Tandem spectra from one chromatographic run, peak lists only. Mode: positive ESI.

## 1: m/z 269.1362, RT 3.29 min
strong (>30%): 269.139
medium (5-30%): 121.067 137.095 151.130 151.900 156.078 159.113 174.083 183.118 185.084 206.095 208.178 233.120 233.161 236.175 246.010 250.145 251.132

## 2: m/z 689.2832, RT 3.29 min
strong (>30%): 343.169 344.174 689.287
medium (5-30%): 129.105 345.172 367.198 466.233 469.263 470.271 564.197 565.305 591.324 592.317 686.264 686.342 686.384 687.285 687.324

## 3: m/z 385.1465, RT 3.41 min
strong (>30%): 385.147
medium (5-30%): 383.197
weak (<5%): 84.081 107.050 116.071 147.045 182.096 205.129 207.108 285.114 299.108 347.184 348.214 366.215 367.206 370.217 383.123 383.259

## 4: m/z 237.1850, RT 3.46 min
strong (>30%): 237.185
medium (5-30%): 81.069 95.085 96.088 105.076 109.102 121.103 123.048 139.110 154.097 157.119 164.051 177.157 182.123 205.128 216.117 219.173 221.156

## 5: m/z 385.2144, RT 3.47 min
strong (>30%): 220.133 237.159 385.212
medium (5-30%): 121.064 149.059 150.061 221.136 238.163 383.205
weak (<5%): 84.082 107.049 122.066 169.083 205.126 243.129 340.204 365.217 383.285

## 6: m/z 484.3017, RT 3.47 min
strong (>30%): 482.290 484.302
medium (5-30%): 110.069 121.069 156.079 222.113 281.127 313.230 438.297 464.306 466.249 481.281 482.186 482.228
weak (<5%): 135.084 157.063 275.183 465.324

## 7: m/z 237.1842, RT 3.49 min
strong (>30%): 139.108 237.184
medium (5-30%): 84.079 95.085 106.074 109.105 121.098 123.116 135.118 137.132 176.823 204.147 205.134 213.140 218.153 222.099 227.098 229.177

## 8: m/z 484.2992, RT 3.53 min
strong (>30%): 484.301
medium (5-30%): 156.078 438.289 466.298 482.283
weak (<5%): 97.063 121.100 129.101 169.091 251.181 269.107 282.127 293.213 315.115 329.139 481.184 481.317 482.237

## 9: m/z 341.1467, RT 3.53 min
strong (>30%): 86.100 112.078 119.061 123.049 161.091 163.113 165.061 213.123 217.073 237.114 277.215 294.183 303.225 323.144 323.191 339.123 339.179 339.222

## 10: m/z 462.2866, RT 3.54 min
strong (>30%): 150.058
medium (5-30%): 104.053 110.071 133.031 145.103 151.112 171.117 189.104 233.102 235.057 266.172 291.186 328.175 442.217 460.194 460.226 460.258 460.342

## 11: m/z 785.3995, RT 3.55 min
strong (>30%): 132.085 288.139 387.206 573.290 785.396
medium (5-30%): 213.123 223.145 257.097 260.139 267.125 282.092 367.207 388.204 398.143 399.214 438.244 781.428 782.329

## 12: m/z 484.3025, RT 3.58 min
strong (>30%): 484.301
medium (5-30%): 110.069 156.078 438.294 466.288 482.202 482.238 482.289
weak (<5%): 86.095 109.063 133.102 420.280 465.292 467.303 468.245 468.317 481.283 482.143

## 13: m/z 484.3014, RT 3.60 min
strong (>30%): 484.303
medium (5-30%): 95.086 420.292 466.283 466.305 467.285 481.251 482.273
weak (<5%): 107.046 111.070 131.086 150.057 156.077 182.131 349.206 365.115 421.157 438.293

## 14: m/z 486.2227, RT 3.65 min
strong (>30%): 345.145 349.140 484.302 486.223
medium (5-30%): 116.070 138.088 140.075 150.055 168.067 182.088 233.168 346.149 350.140 438.302 466.297 483.264 484.187 484.236

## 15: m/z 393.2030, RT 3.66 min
strong (>30%): 132.084 144.087 159.091 166.089 213.120 235.058 291.126 305.159 313.110 321.676 322.172 342.177 376.226 377.284 387.198 391.142 391.170 391.208

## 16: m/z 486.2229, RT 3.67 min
strong (>30%): 345.144 349.139 484.302 486.224
medium (5-30%): 135.120 138.092 139.096 157.106 158.117 168.064 173.132 182.082 198.092 286.108 289.118 346.143 350.144 483.264

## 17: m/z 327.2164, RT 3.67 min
strong (>30%): 143.087 263.158 273.183 277.096 291.194 293.211 309.205 327.214
medium (5-30%): 120.080 142.086 145.101 146.061 203.086 204.122 237.148 240.181 310.166 325.196

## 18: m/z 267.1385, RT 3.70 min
strong (>30%): 107.048 267.136
medium (5-30%): 99.078 119.089 133.065 141.095 147.084 159.079 199.096 200.183 208.065 222.114 225.126 226.143 236.115 244.126 259.186 261.168

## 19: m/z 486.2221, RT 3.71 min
strong (>30%): 349.139 484.303
medium (5-30%): 124.075 156.078 161.097 161.135 168.067 182.079 213.143 282.135 345.142 346.146 350.146 438.288 483.254
weak (<5%): 121.063 138.095 209.075

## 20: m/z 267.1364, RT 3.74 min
strong (>30%): 159.082 234.150 253.118 267.137
medium (5-30%): 107.048 147.082 160.089 217.080 222.114 222.147 225.119 229.105 234.766 246.096 251.163 256.115 263.902 265.145

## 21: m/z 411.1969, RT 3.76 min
strong (>30%): 147.045 177.055 235.059 235.144 265.156 291.123
medium (5-30%): 145.028 178.057 181.015 237.072 266.157 357.170 375.186 377.199 393.194 409.191 409.270 409.462

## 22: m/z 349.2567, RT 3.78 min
strong (>30%): 164.071 182.081 277.218 295.228
medium (5-30%): 107.084 109.102 124.077 135.116 136.077 139.077 173.141 183.088 267.171 289.132 293.205 305.172 331.259 347.125

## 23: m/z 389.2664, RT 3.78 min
strong (>30%): 86.098 95.086 104.070 114.064 121.103 123.078 145.100 171.116 205.120 271.175 285.119 305.230 343.121 351.172 353.252 371.255 372.195 387.145

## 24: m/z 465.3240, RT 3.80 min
strong (>30%): 110.073 151.080 156.079 182.106 215.070 223.142 279.179 295.178 384.276 401.222 443.199 445.224 448.266 449.275 462.280 463.168 463.236 463.292

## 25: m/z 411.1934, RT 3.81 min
strong (>30%): 177.055 235.144 411.190
medium (5-30%): 119.050 145.030 147.043 178.055 235.059 261.118 265.155 266.160 291.125 309.134 375.186 391.147 393.261 409.218 409.274

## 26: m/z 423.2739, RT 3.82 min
strong (>30%): 137.059 145.104 185.133 229.159 333.220 351.235 369.247 387.255 405.263 421.186 421.264 423.273
medium (5-30%): 86.095 243.143 325.137 352.246 404.258 407.284

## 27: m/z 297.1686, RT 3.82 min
strong (>30%): 84.078 85.067 86.096 95.085 153.134 206.068 208.105 252.126 253.174 263.158 279.161 279.196 280.196 284.130 295.156 295.190 295.228 297.167

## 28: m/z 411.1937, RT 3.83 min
strong (>30%): 147.046 177.054 409.216 411.192
medium (5-30%): 145.031 145.099 149.056 235.063 235.143 259.091 265.155 291.121 393.186 393.225 394.260 395.200 409.155 409.276

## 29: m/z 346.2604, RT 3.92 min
strong (>30%): 346.257
medium (5-30%): 156.080 173.113 185.132 201.124 227.108 230.091 231.057 268.118 270.127 273.150 275.209 291.193 309.202 321.146 328.151 344.157 344.216

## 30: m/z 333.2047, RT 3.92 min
strong (>30%): 133.100 158.092 159.077 183.118 195.120 237.153 252.104 255.134 267.179 285.194 289.173 315.164 315.195 316.181 317.127 322.166 331.189 333.203

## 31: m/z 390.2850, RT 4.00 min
strong (>30%): 104.070 390.287
medium (5-30%): 109.099 121.102 131.083 149.133 159.116 187.146 276.180 291.110 293.217 311.169 329.238 329.266 353.221 371.259 388.200 388.290

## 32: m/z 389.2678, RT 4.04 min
strong (>30%): 104.070 353.249 389.265
medium (5-30%): 91.054 131.085 139.076 147.115 159.122 189.129 255.172 283.244 297.175 329.250 335.231 343.110 369.252 371.258 387.251

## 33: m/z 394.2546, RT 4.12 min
strong (>30%): 109.100 141.072 171.115 221.121 231.135 234.111 267.114 276.163 297.229 357.251 376.250 377.196 379.299 385.246 391.714 392.178 392.239 392.279

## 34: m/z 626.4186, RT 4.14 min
strong (>30%): 626.423
medium (5-30%): 171.118 185.125 216.135 227.179 298.215 303.173 305.145 329.071 399.263 427.189 526.277 607.277 614.337 623.397 624.329 624.353 624.803

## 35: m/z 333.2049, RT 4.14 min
strong (>30%): 147.079 180.089 183.098 183.121 213.134 269.193 271.159 271.210 297.145 302.160 310.661 311.668 314.175 315.156 316.199 331.191 331.227 333.204

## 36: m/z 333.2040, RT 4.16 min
strong (>30%): 162.097 171.117 193.088 197.100 202.092 239.142 251.183 267.178 268.177 269.188 272.208 285.187 302.195 303.166 314.176 315.169 331.190 331.281

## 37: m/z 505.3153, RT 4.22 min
strong (>30%): 131.088 135.119 145.099 161.134 185.133 231.135 245.150 380.127 423.288 441.305 451.292 485.284 485.330 486.321 487.307 489.316 503.302 505.308

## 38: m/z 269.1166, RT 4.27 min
strong (>30%): 175.075 198.178 222.121 226.169 243.070 269.115
medium (5-30%): 127.032 127.957 149.024 153.022 162.071 200.085 213.168 215.083 228.169 233.156 235.178 241.118

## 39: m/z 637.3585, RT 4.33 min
strong (>30%): 299.138 387.191 466.233 589.298 591.318 592.321 635.341 637.360
medium (5-30%): 358.155 359.161 388.196 464.216 465.220 467.239 511.271 512.274 513.280 590.308

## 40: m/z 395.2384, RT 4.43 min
strong (>30%): 393.229 393.285 395.244
medium (5-30%): 121.102 133.064 143.089 147.118 204.102 208.149 213.147 277.216 283.143 295.227 311.142 352.163 375.177 375.302 378.205

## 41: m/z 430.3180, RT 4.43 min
strong (>30%): 118.087 413.301 428.256 428.298 430.315
medium (5-30%): 130.084 145.106 149.060 171.114 177.066 202.048 249.167 301.219 319.229 358.215 401.750 411.297 423.183

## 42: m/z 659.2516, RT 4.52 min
strong (>30%): 659.256
medium (5-30%): 311.231 385.141 426.184 429.262 451.189 657.363 657.402
weak (<5%): 299.108 315.930 369.223 428.129 432.233 445.290 452.716 474.667 656.295 657.310

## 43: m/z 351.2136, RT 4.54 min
strong (>30%): 331.191 349.205 351.211
medium (5-30%): 163.069 165.092 179.135 189.134 193.093 241.156 257.186 267.171 275.128 287.199 297.142 317.189 335.214 340.725 349.153

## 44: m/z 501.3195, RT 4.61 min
strong (>30%): 145.100 173.130 185.135 221.151 231.135 455.311 483.312 485.333 499.271 499.299 501.318
medium (5-30%): 121.101 189.162 293.213 393.284 456.321 482.292 498.320

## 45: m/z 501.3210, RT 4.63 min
strong (>30%): 159.121 185.133 187.151 455.308 467.314 483.304 485.301 499.300 501.314
medium (5-30%): 145.103 173.138 197.128 245.151 419.295 439.316 481.291 486.298 499.218

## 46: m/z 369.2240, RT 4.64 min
strong (>30%): 369.222
medium (5-30%): 91.053 117.073 133.102 157.106 173.116 213.158 257.201 293.219 301.151 343.170 347.796 350.225 351.262 353.240 367.215 367.245 367.300

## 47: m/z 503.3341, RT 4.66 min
strong (>30%): 133.100 145.103 147.118 161.132 173.095 173.130 175.145 183.116 449.307 467.308 469.298 469.344 483.301 485.290 485.325 487.324 501.302 503.339

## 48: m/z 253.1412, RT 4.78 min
strong (>30%): 253.143
medium (5-30%): 111.119 147.039 181.131 185.134 186.094 189.045 207.062 215.121 221.179 224.124 233.129 235.064 235.124 237.072 237.150 241.097 242.119

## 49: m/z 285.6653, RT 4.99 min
strong (>30%): 206.115 215.118 224.123 233.129 242.133 251.142 260.145 272.157 274.158 283.162
medium (5-30%): 95.084 157.019 159.116 175.096 187.098 191.101 253.136 269.157

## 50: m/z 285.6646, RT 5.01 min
strong (>30%): 224.126 233.129 251.140 260.146 272.156 274.159 283.165
medium (5-30%): 131.084 143.049 147.116 161.130 188.101 206.110 215.124 242.139 245.141 247.105 263.155

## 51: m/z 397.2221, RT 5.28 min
strong (>30%): 221.079 239.091 313.166
medium (5-30%): 179.072 183.031 185.060 211.096 222.083 237.082 240.089 277.146 293.136 295.156 314.166 361.206 379.211 379.298 380.218

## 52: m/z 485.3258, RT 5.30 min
strong (>30%): 111.080 119.086 121.100 145.102 157.102 161.132 187.148 189.166 199.146 231.139 428.305 446.316 453.298 467.316 468.317 469.296 483.307 485.321

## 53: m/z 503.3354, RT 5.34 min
strong (>30%): 133.101 145.101 159.117 187.147 189.165 201.163 221.155 437.303 455.322 457.332 465.293 467.276 467.314 483.314 485.327 486.322 501.288 503.332

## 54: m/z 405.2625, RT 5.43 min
strong (>30%): 135.114 145.104 207.140 263.078 271.177 353.242 354.249 369.234 371.258 387.258 389.277 405.258
medium (5-30%): 159.126 161.136 171.114 193.121 323.238 403.247

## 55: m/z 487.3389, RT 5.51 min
strong (>30%): 161.131 485.322 487.339
medium (5-30%): 119.085 135.116 159.120 173.133 177.162 185.134 189.163 217.160 235.165 421.314 439.316 441.332 451.281 469.293 471.309

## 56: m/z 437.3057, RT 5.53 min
strong (>30%): 81.068 95.083 111.078 145.099 157.102 173.128 175.143 187.149 189.130 235.063 245.153 289.184 335.157 375.302 421.304 426.205 435.232 435.355

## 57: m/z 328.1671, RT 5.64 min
strong (>30%): 303.694 316.660
medium (5-30%): 83.049 121.075 139.118 213.042 241.139 246.125 275.089 279.068 289.209 304.187 310.106 315.188 317.163 325.155 325.392 326.182

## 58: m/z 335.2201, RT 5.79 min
strong (>30%): 335.218
medium (5-30%): 166.103 169.105 207.102 210.177 254.132 271.149 272.153 275.178 306.195 317.219 320.193 322.157 323.148 325.742 329.674 333.154 333.216

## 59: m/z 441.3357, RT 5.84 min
strong (>30%): 95.083 109.102 121.099 149.098 149.127 159.115 163.150 187.149 189.163 191.143 235.170 284.196 423.322 423.359 424.324 439.246 439.317 439.365

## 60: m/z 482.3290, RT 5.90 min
strong (>30%): 92.053 199.151 337.252 428.295 429.302 446.316 464.317 467.309 482.326
medium (5-30%): 75.025 121.099 131.084 133.103 159.120 221.164 443.320 479.293 480.315

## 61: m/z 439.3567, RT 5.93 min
strong (>30%): 109.100 133.102 135.117 159.115 161.131 171.117 175.146 177.136 187.149 189.128 189.164 215.180 245.156 377.246 421.347 422.351 427.210 437.276

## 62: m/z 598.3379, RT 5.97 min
strong (>30%): 162.056 190.051 208.061
medium (5-30%): 146.061 147.060 163.059 180.104 181.106 209.063 303.167 355.267 547.300 565.295 575.284 595.362 596.329 598.331
weak (<5%): 581.850

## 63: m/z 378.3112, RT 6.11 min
strong (>30%): 305.295 378.310
medium (5-30%): 306.298 332.305 333.306 334.324 340.270 358.281
weak (<5%): 276.213 315.280 322.261 335.321 359.286 361.286 376.291

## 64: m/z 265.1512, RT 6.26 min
strong (>30%): 133.102 176.094 180.916 182.098 200.027 217.095 223.109 224.124 227.035 232.221 233.129 234.137 235.116 241.124 242.139 244.127 245.151 251.079

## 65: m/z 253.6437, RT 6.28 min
strong (>30%): 232.122 241.127
medium (5-30%): 87.047 95.085 147.119 159.074 165.022 173.141 176.078 177.088 214.108 223.119 233.134 239.748 243.845 244.125 250.117 251.140

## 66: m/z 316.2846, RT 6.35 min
strong (>30%): 316.282
medium (5-30%): 83.085 119.079 121.099 123.116 124.106 147.119 149.131 160.074 177.123 193.130 196.114 226.151 238.130 279.225 298.276 299.275 307.180

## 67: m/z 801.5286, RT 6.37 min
strong (>30%): 411.251 413.265
medium (5-30%): 412.253 414.268 437.195 801.529

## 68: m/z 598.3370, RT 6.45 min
strong (>30%): 162.055 208.060
medium (5-30%): 190.049 209.064 355.263 356.266 598.339
weak (<5%): 163.057 562.318 580.319

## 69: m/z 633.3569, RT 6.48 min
strong (>30%): 633.354
medium (5-30%): 81.057 117.071 121.101 131.086 147.041 157.098 162.024 167.143 179.052 441.334 441.377 505.268 506.276 584.771 600.411 630.415 631.382

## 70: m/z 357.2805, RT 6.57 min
strong (>30%): 357.279
medium (5-30%): 81.071 109.101 119.083 133.102 165.127 189.160 202.173 215.182 221.151 247.164 275.205 289.213 304.263 309.290 322.278 339.302 355.263

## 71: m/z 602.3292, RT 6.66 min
strong (>30%): 299.258 602.330
medium (5-30%): 152.069 188.091 189.096 208.060 300.263 304.077 357.275 431.246 518.290 519.301 566.314 567.316 584.314 585.324 599.434 600.369

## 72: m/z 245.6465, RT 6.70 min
strong (>30%): 225.132 234.139 243.146
medium (5-30%): 105.046 135.114 147.052 163.111 170.079 176.072 178.097 184.099 191.104 193.095 197.101 216.128 217.075 235.149 237.126

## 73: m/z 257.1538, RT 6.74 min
strong (>30%): 225.134 233.128 234.136 246.147
medium (5-30%): 81.069 121.100 137.054 161.131 178.095 189.045 196.108 204.112 215.115 216.128 217.076 221.072 224.127 242.132

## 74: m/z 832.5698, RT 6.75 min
strong (>30%): 299.258 440.277
medium (5-30%): 300.261 437.194 441.280

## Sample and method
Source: Mus musculus
MS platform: maXis
Preparation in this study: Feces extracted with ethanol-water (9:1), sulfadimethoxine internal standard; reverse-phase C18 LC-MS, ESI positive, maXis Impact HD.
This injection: method: reverse phase C18, ESI positive, maXis Impact HD; health: no IgA; strain: FVB; antibiotics: none; treatment: normal chow diet; material: feces; extract: ethanol-water (9:1); time: 4 months
Title: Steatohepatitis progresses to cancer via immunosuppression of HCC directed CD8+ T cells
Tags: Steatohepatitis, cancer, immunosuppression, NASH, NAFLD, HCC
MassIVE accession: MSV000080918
